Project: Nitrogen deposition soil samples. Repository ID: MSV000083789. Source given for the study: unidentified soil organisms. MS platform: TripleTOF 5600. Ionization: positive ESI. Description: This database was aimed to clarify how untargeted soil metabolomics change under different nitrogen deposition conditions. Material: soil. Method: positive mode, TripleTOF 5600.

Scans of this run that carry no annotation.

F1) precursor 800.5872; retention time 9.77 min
over 10% | 338.3492; 411.3629; 429.3751; 445.3710; 461.3191; 715.5225; 733.5052; 765.5347; 782.5864; 800.5817

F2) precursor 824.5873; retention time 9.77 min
up to 10% | 225.1817; 343.2519; 411.2892; 429.2992; 469.3839; 491.3378; 790.5742
over 10% | 771.5439; 789.5536; 824.5862

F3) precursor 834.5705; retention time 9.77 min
up to 10% | 199.1338; 223.1689; 479.4128; 781.5128; 799.5211; 799.6019; 817.5437
over 10% | 799.5505; 816.6928; 834.5654

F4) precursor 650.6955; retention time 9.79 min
up to 10% | 303.3057; 304.3085; 321.3168; 322.3189
over 10% | 312.3266; 313.3301; 338.3427; 339.3462

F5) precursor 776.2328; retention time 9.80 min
over 10% | 266.9980; 281.0492; 341.0156; 355.0685; 371.0999; 429.0871; 445.1180; 503.1021; 741.1891; 776.2283

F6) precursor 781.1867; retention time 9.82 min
up to 10% | 283.0460; 393.3602; 429.3869; 506.1049; 681.6571; 763.5900
over 10% | 357.0745; 429.3722; 723.6097; 781.1917

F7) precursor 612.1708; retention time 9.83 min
over 10% | 163.0730; 207.0349; 223.0734; 223.1295; 267.0002; 281.0497; 355.0715; 357.0718; 576.5398; 594.5361

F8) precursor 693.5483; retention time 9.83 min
up to 10% | 227.1743; 358.2690; 665.5640
over 10% | 86.0971; 245.1859; 421.3814; 449.3732; 467.3850; 580.4644; 693.5417

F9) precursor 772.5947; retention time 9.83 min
over 10% | 80.0493; 86.0978; 245.1851; 421.3776; 449.3741; 580.4695; 665.5623; 693.5198; 693.5504; 772.6043

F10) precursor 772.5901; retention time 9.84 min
up to 10% | 80.0512; 358.2680; 467.3929
over 10% | 86.0972; 245.1858; 421.3766; 449.3735; 580.4642; 693.5479; 772.5845

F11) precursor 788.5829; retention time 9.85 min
up to 10% | 572.5244; 753.6311
over 10% | 312.3262; 360.3312; 572.4987; 590.5123; 729.6362; 735.5672; 753.5551; 788.5780

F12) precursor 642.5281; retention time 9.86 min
over 10% | 437.3645; 467.3655; 467.3837; 507.3991; 563.4589; 589.4835; 607.5018; 624.4723; 625.4142; 642.5288
